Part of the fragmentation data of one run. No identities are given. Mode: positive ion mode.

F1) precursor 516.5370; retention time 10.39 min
# mz height
243.943 999
242.925 969
107.085 925
144.083 820
163.154 820
182.095 790
260.204 790
500.477 776
314.963 716
264.928 701

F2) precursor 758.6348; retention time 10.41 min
# mz height
698.415 999
699.423 500
662.446 399
502.236 348
701.412 317
522.599 292
673.567 275
756.523 258
757.028 247
416.859 219

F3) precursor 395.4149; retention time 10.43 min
# mz height
393.206 999
158.963 436
393.313 390
329.242 355
379.329 221
352.216 190
246.917 179
97.102 176
190.900 172
226.956 172

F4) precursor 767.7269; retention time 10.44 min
# mz height
226.948 999
309.233 521
765.506 464
566.888 426
313.270 365
511.280 304
362.922 281
765.710 270
469.267 266
764.502 258

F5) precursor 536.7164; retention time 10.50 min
# mz height
256.264 999
284.293 843
534.417 810
533.380 788
469.373 777
495.307 722
285.249 644
269.043 566
277.208 566
453.789 566

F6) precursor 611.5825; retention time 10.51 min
# mz height
609.307 999
609.364 294
226.950 260
200.953 207
535.267 204
339.092 173
503.346 173
595.236 173
158.964 170
542.242 158

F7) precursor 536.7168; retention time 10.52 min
# mz height
284.290 999
495.296 623
496.294 548
520.579 518
193.195 496
513.770 421
95.085 413
534.822 406
401.014 398
492.568 398

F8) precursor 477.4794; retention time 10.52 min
# mz height
475.341 999
456.668 519
338.905 500
124.916 461
388.859 442
459.282 442
228.265 432
447.273 432
474.315 432
385.265 423

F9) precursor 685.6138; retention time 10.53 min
# mz height
683.433 999
214.152 560
682.502 491
683.624 450
682.466 416
649.497 410
681.500 410
226.949 375
346.785 364
617.424 364

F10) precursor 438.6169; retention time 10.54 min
# mz height
371.166 999
406.314 843
378.708 779
435.281 675
405.380 584
249.801 571
319.221 558
405.338 558
337.145 545
301.173 519

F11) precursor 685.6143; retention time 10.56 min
# mz height
683.439 999
683.519 940
226.950 758
682.464 751
681.460 569
581.313 459
683.633 430
158.962 401
199.125 379
388.855 379

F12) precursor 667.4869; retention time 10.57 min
# mz height
593.278 999
362.922 886
665.467 857
549.287 833
465.227 743
594.279 696
480.243 589
226.954 577
667.487 565
430.911 482

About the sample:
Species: Cyanobacteria
MS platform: maXis
Preparation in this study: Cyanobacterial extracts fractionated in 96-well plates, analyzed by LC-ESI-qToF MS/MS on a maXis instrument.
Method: LC-ESI-qToF MS/MS, maXis
Project: Cyanobacteria
Accession: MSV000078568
